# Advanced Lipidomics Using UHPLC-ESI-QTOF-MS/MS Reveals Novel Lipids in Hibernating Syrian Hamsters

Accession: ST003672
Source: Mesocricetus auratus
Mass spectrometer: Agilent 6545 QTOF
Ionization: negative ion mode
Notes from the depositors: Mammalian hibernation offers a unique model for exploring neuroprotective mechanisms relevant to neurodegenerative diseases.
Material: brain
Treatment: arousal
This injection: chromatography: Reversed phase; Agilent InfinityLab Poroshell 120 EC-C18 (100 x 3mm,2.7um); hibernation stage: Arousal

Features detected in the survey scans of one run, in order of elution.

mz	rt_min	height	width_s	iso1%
987.588	11.47	7.8e2	10	-
868.612	11.48	5.1e3	5	48
677.491	11.48	2.9e3	4	54
661.521	11.48	2.4e3	5	40
656.581	11.48	1.4e3	4	-
914.601	11.48	1.1e3	6	79
886.579	11.48	1.1e3	7	74
285.220	11.48	9.8e2	5	-
854.649	11.48	9.6e2	3	64
270.251	11.48	9.1e2	24	-
800.623	11.48	7.6e2	4	-
768.554	11.49	5.0e3	4	52
1094.636	11.49	1.5e3	9	-
303.232	11.49	1.2e3	11	-
850.557	11.49	1.1e3	5	-
221.154	11.49	9.1e2	31	-
1175.636	11.49	1.8e3	9	-
773.580	11.49	1.4e3	5	42
755.567	11.49	1.2e3	7	-
944.601	11.49	1.2e3	10	-
157.122	11.49	1.1e3	16	-
884.577	11.49	8.0e2	6	-
892.607	11.49	7.1e2	3	-
922.658	11.50	2.4e3	5	50
525.466	11.50	2.1e3	5	39
969.502	11.50	9.2e2	8	-
865.516	11.50	8.6e2	7	-
888.576	11.50	7.4e2	8	-
780.634	11.51	5.7e3	4	47
958.576	11.51	3.7e3	5	63
1635.233	11.51	1.9e3	5	54
950.606	11.51	1.3e3	8	57
866.650	11.51	1.3e3	5	61
1070.639	11.51	1.2e3	5	-
205.159	11.51	8.4e2	17	-
825.581	11.51	8.4e2	8	-
800.542	11.51	8.1e2	4	-
718.538	11.52	5.2e3	4	48
822.579	11.52	3.7e3	7	57
932.646	11.52	3.0e3	4	52
931.600	11.52	1.9e3	6	-
1040.578	11.52	1.6e3	5	47
1026.605	11.52	8.9e2	7	55
675.568	11.52	8.0e2	3	-
1256.636	11.52	7.2e2	7	-
783.514	11.53	1.7e3	7	44
986.584	11.53	1.3e3	7	-
683.525	11.53	1.1e3	6	-
253.082	11.53	1.1e3	60	-
879.552	11.53	1.1e3	4	-
383.173	11.53	1.0e3	17	-
1582.176	11.53	9.5e2	3	110
829.592	11.53	8.0e2	11	-
850.600	11.54	1.9e3	7	-
1634.229	11.54	1.8e3	5	-
878.637	11.54	5.8e3	4	46
1174.633	11.54	2.8e3	8	-
905.653	11.54	1.2e3	8	-
453.284	11.54	8.2e2	16	-
282.251	11.55	3.1e3	31	-
788.556	11.55	1.9e3	4	61
520.281	11.55	8.4e2	12	-
352.212	11.55	8.1e2	9	-
818.575	11.56	5.0e3	4	49
101.060	11.56	9.7e2	6	-
419.238	11.56	7.4e2	15	-
869.672	11.57	3.3e3	3	66
799.593	11.57	2.5e3	5	53
951.677	11.57	9.1e2	3	-
840.573	11.57	8.7e2	33	-
381.244	11.57	8.6e2	10	-
493.337	11.57	8.5e2	12	-
843.595	11.58	5.9e3	14	54
1036.642	11.58	3.3e3	6	55
519.278	11.58	2.3e3	26	-
1118.644	11.58	1.3e3	7	66
875.639	11.58	1.3e3	4	-
405.285	11.58	9.4e2	20	-
412.278	11.58	8.7e2	5	-
868.001	11.58	8.5e2	35	-
900.582	11.58	8.4e2	7	-
730.559	11.58	7.3e2	2	-
854.632	11.59	4.0e3	4	52
996.656	11.59	3.5e3	4	62
904.580	11.59	3.1e3	10	55
865.575	11.59	2.2e3	17	-
1018.638	11.59	2.0e3	4	56
936.635	11.59	2.0e3	4	54
470.301	11.59	2.0e3	10	-
946.575	11.59	1.8e3	18	-
223.022	11.59	1.5e3	7	-
900.690	11.59	1.3e3	4	59
1064.835	11.59	8.9e2	2	-
354.344	11.59	8.5e2	9	-
1002.563	11.59	7.2e2	8	-
1518.191	11.59	1.7e3	3	86
931.602	11.59	1.3e3	4	-
1056.900	11.59	1.2e3	3	-
819.631	11.59	9.5e2	2	-
420.303	11.59	8.7e2	16	-
932.612	11.60	3.3e3	4	64
990.563	11.60	3.0e3	4	62
829.565	11.60	2.9e3	4	38
1072.566	11.60	1.4e3	5	-
713.535	11.60	1.2e3	3	-
232.170	11.60	1.2e3	15	-
878.564	11.60	1.1e3	5	-
1050.820	11.60	1.1e3	3	-
689.555	11.60	9.2e2	7	-
1044.652	11.60	7.7e2	2	-
369.300	11.61	1.8e3	46	-
880.647	11.61	1.6e3	13	57
802.513	11.61	1.1e3	3	-
214.058	11.61	9.6e2	21	-
1544.205	11.61	8.8e2	2	-
940.669	11.62	4.2e3	4	-
912.640	11.62	3.2e3	7	-
863.647	11.62	2.3e3	4	60
1054.643	11.62	2.0e3	3	60
958.626	11.62	1.4e3	6	73
920.559	11.62	1.4e3	22	57
1022.672	11.62	1.4e3	4	68
797.557	11.62	1.3e3	5	-
755.557	11.62	1.3e3	13	-
763.608	11.62	1.3e3	2	-
942.678	11.62	7.3e2	5	-
680.544	11.63	4.8e3	4	-
858.562	11.63	3.6e3	4	46
566.550	11.63	2.7e3	3	42
681.538	11.63	2.4e3	10	32
884.663	11.63	2.2e3	5	66
165.039	11.63	1.9e3	3	-
906.679	11.63	1.4e3	3	-
240.060	11.63	1.2e3	2	-
938.601	11.63	1.2e3	4	82
998.568	11.63	1.1e3	14	-
212.063	11.63	1.0e3	14	-
641.547	11.63	7.8e2	2	-
239.060	11.64	5.8e3	2	-
934.576	11.64	5.3e3	4	53
754.564	11.64	4.8e3	15	-
602.527	11.64	4.0e3	4	42
948.673	11.64	3.0e3	3	52
313.077	11.64	2.5e3	3	-
966.633	11.64	1.8e3	4	62
1008.656	11.64	1.6e3	3	59
940.565	11.64	1.5e3	3	60
853.635	11.64	1.4e3	4	-
947.578	11.64	1.2e3	17	-
412.350	11.64	8.5e2	11	-
923.656	11.64	8.5e2	2	-
353.208	11.64	8.3e2	10	-
466.308	11.64	5.7e3	40	-
269.247	11.64	3.9e3	411	-
898.625	11.64	3.8e3	3	48
916.568	11.64	3.4e3	5	55
737.592	11.64	3.2e3	14	51
1016.578	11.64	2.1e3	4	72
1030.637	11.64	1.6e3	3	-
1098.581	11.64	1.3e3	4	-
1030.673	11.64	1.2e3	3	-
341.268	11.64	9.2e2	44	-
306.217	11.64	8.8e2	19	-
551.483	11.65	5.1e3	4	43
926.652	11.65	4.4e3	4	53
970.628	11.65	2.8e3	4	73
297.278	11.65	2.1e3	37	-
944.609	11.65	2.1e3	4	52
279.232	11.65	1.7e3	33	-
825.611	11.65	1.1e3	5	-
864.571	11.66	3.7e3	18	-
1034.672	11.66	2.7e3	4	61
903.619	11.66	1.7e3	3	54
487.254	11.66	1.6e3	19	-
403.263	11.66	1.5e3	37	-
709.560	11.66	1.5e3	8	-
187.096	11.66	1.3e3	25	-
892.570	11.66	1.2e3	2	-
682.597	11.66	1.2e3	2	-
1057.657	11.66	1.2e3	2	-
594.545	11.66	9.8e2	2	-
240.968	11.66	7.6e2	2	-
855.580	11.67	4.0e3	4	54
823.566	11.67	1.5e3	3	-
702.603	11.68	5.5e3	4	50
794.570	11.68	5.3e3	3	-
764.559	11.68	2.6e3	3	54
876.566	11.68	1.8e3	8	-
852.632	11.68	1.6e3	3	-
442.264	11.68	1.2e3	17	-
1012.631	11.68	1.2e3	3	-
366.269	11.68	9.6e2	13	-
405.285	11.68	7.9e2	4	-
807.591	11.68	7.7e2	2	-
395.313	11.69	4.7e3	15	27
901.662	11.69	3.8e3	4	58
411.346	11.69	2.4e3	32	-
673.571	11.69	2.0e3	4	-
383.315	11.69	1.7e3	42	-
708.614	11.69	1.7e3	3	51
1072.654	11.69	1.6e3	2	68
501.270	11.69	1.5e3	29	-
639.520	11.69	1.5e3	5	-
879.651	11.69	1.2e3	3	-
1028.578	11.69	1.0e3	19	-
421.202	11.69	8.3e2	7	-
397.331	11.69	2.9e3	39	34
983.664	11.69	1.9e3	5	52
724.579	11.69	1.5e3	36	-
522.276	11.69	1.4e3	22	-
183.004	11.69	1.4e3	14	-
866.586	11.69	1.3e3	25	-
1065.666	11.69	9.2e2	2	-
472.278	11.69	8.3e2	5	-
412.277	11.69	8.3e2	4	-
304.047	11.69	7.8e2	3	-
838.556	11.70	3.2e3	20	62
863.682	11.70	3.2e3	4	68
158.974	11.70	2.1e3	13	-
704.574	11.70	1.9e3	8	-
836.561	11.70	1.6e3	4	-
429.013	11.70	1.5e3	11	-
394.316	11.70	1.4e3	16	-
646.551	11.70	1.1e3	3	-
938.655	11.70	1.0e3	3	-
715.972	11.70	8.4e2	3	-
884.685	11.71	4.7e3	3	56
827.624	11.71	4.6e3	5	53
916.619	11.71	4.5e3	4	63
887.656	11.71	4.0e3	4	62
670.598	11.71	3.9e3	5	57
511.016	11.71	3.3e3	10	-
578.550	11.71	3.2e3	3	36
888.588	11.71	3.2e3	4	59
691.551	11.71	2.6e3	14	-
830.595	11.71	2.0e3	4	51
889.692	11.71	1.7e3	5	52
919.626	11.71	1.7e3	4	-
499.274	11.71	1.6e3	38	-
966.683	11.71	1.4e3	3	88
518.384	11.71	1.4e3	3	-
945.686	11.71	1.2e3	2	-
407.186	11.71	1.1e3	14	-
633.364	11.71	1.1e3	16	-
393.170	11.71	1.1e3	10	-
355.284	11.71	7.3e2	6	-
689.537	11.72	5.5e3	3	43
521.274	11.72	3.9e3	18	-
443.258	11.72	3.3e3	14	30
1002.645	11.72	2.0e3	3	-
555.347	11.72	1.3e3	10	-
383.351	11.72	1.2e3	16	-
271.227	11.72	1.1e3	52	-
520.280	11.72	8.4e2	8	-
682.534	11.72	8.4e2	2	-
345.014	11.72	8.2e2	7	-
387.025	11.73	5.4e3	12	-
782.650	11.73	4.6e3	3	56
652.587	11.73	4.0e3	6	42
469.027	11.73	3.8e3	12	-
482.298	11.73	3.5e3	13	46
347.010	11.73	2.8e3	11	-
924.669	11.73	2.6e3	3	62
457.275	11.73	1.7e3	13	-
942.634	11.73	1.5e3	2	82
644.538	11.73	1.2e3	2	-
655.562	11.73	1.1e3	3	-
489.250	11.73	1.0e3	17	-
441.033	11.73	9.7e2	8	-
110.991	11.73	9.4e2	16	-
806.987	11.73	9.0e2	98	-
918.669	11.74	4.7e3	3	56
789.623	11.74	4.5e3	6	56
455.277	11.74	4.0e3	14	-
441.261	11.74	3.5e3	16	-
934.664	11.74	2.9e3	6	40
257.238	11.74	2.7e3	400	-
608.561	11.74	2.5e3	3	45
1056.657	11.74	2.4e3	3	70
593.019	11.74	2.3e3	10	-
668.583	11.74	2.0e3	4	54
671.556	11.74	2.0e3	4	50
447.269	11.74	1.9e3	12	-
116.972	11.74	1.5e3	11	-
663.521	11.74	1.1e3	15	-
696.610	11.74	1.1e3	3	-
557.345	11.74	1.0e3	5	-
983.994	11.74	9.4e2	11	-
359.030	11.74	8.7e2	4	-
796.584	11.74	5.0e3	4	53
305.021	11.74	4.3e3	11	-
836.657	11.74	4.0e3	3	49
582.369	11.74	3.2e3	8	44
968.596	11.74	2.8e3	5	59
659.480	11.74	2.7e3	3	38
582.390	11.74	2.0e3	16	-
878.585	11.74	1.5e3	7	-
1050.599	11.74	1.4e3	4	-
757.582	11.74	1.3e3	2	-
675.021	11.74	1.3e3	7	-
143.990	11.74	1.3e3	12	-
529.273	11.74	9.6e2	9	-
461.334	11.74	9.3e2	27	-
520.352	11.74	9.3e2	23	-
411.383	11.74	8.8e2	10	-
101.060	11.74	8.1e2	3	-
793.559	11.75	5.7e3	3	-
439.378	11.75	2.9e3	31	-
983.018	11.75	2.5e3	3	-
871.577	11.75	2.2e3	3	61
899.603	11.75	1.3e3	3	-
916.565	11.75	1.2e3	2	63
445.255	11.75	1.0e3	9	-
868.000	11.75	7.8e2	7	-
828.653	11.76	3.0e3	3	76
766.574	11.76	1.6e3	8	55
835.565	11.76	1.2e3	3	-
665.534	11.76	1.1e3	4	-
102.931	11.76	1.1e3	16	-
759.498	11.76	9.4e2	10	-
794.650	11.77	4.0e3	3	53
863.553	11.77	3.4e3	3	-
699.478	11.77	2.6e3	24	-
519.349	11.77	2.3e3	29	-
1188.588	11.77	1.9e3	4	65
936.674	11.77	1.9e3	4	55
1580.137	11.77	9.1e2	2	-
1018.677	11.77	8.3e2	2	-
304.047	11.77	8.2e2	3	-
240.968	11.77	8.2e2	2	-
715.550	11.77	8.1e2	2	-
904.654	11.78	5.4e3	3	56
1106.586	11.78	4.7e3	4	57
650.301	11.78	3.3e3	4	33
836.535	11.78	3.0e3	3	54
685.496	11.78	3.0e3	3	51
863.657	11.78	2.4e3	3	-
325.310	11.78	2.3e3	40	-
897.590	11.78	2.2e3	4	53
568.298	11.78	1.7e3	4	-
732.305	11.78	1.6e3	4	-
119.923	11.78	1.5e3	13	-
710.322	11.78	1.4e3	3	-
814.308	11.78	1.4e3	3	-
212.062	11.78	1.2e3	11	-
945.556	11.78	1.2e3	3	-
792.325	11.78	1.0e3	3	-
678.602	11.78	9.3e2	3	-
926.618	11.78	8.6e2	2	-
808.591	11.78	8.5e2	3	-
411.276	11.79	3.7e3	63	-
887.698	11.79	2.3e3	3	-
918.537	11.79	1.9e3	3	-
884.578	11.79	1.7e3	2	-
628.320	11.79	1.4e3	3	-
134.893	11.79	1.3e3	4	-
958.565	11.79	1.3e3	3	-
419.238	11.79	1.3e3	11	-
783.597	11.79	1.2e3	3	-
205.159	11.79	1.0e3	8	-
213.057	11.79	5.6e3	46	-
970.717	11.79	3.1e3	3	58
565.438	11.79	1.8e3	3	-
667.562	11.80	2.5e3	2	-
784.547	11.80	2.3e3	2	-
808.665	11.80	1.9e3	3	50
829.585	11.80	1.6e3	9	-
132.922	11.80	1.3e3	15	-
950.689	11.80	1.1e3	2	-
640.543	11.80	1.0e3	2	-
944.697	11.80	9.8e2	5	-
869.635	11.81	5.8e3	3	-
703.507	11.81	5.6e3	2	42
239.061	11.81	5.3e3	3	-
690.602	11.81	5.2e3	3	49
425.362	11.81	3.9e3	30	30
313.077	11.81	3.3e3	2	-
165.040	11.81	1.9e3	2	-
456.280	11.81	1.6e3	12	-
139.022	11.81	1.0e3	27	-
412.278	11.81	9.3e2	4	-
288.029	11.81	8.2e2	7	-
848.637	11.82	4.3e3	2	-
1056.571	11.82	3.8e3	2	54
875.657	11.82	3.5e3	2	-
928.669	11.82	3.3e3	3	55
813.537	11.82	3.1e3	2	-
856.643	11.82	3.1e3	4	-
758.572	11.82	2.2e3	2	-
601.341	11.82	1.5e3	38	-
923.668	11.82	1.5e3	2	-
954.689	11.82	1.3e3	2	-
327.232	11.82	8.3e2	4	-
232.169	11.82	7.6e2	5	-
700.481	11.83	1.4e3	21	-
722.637	11.83	1.2e3	3	-
541.321	11.83	8.9e2	7	-
1484.140	11.83	2.1e3	2	107
880.572	11.83	2.0e3	4	58
826.537	11.83	1.6e3	2	-
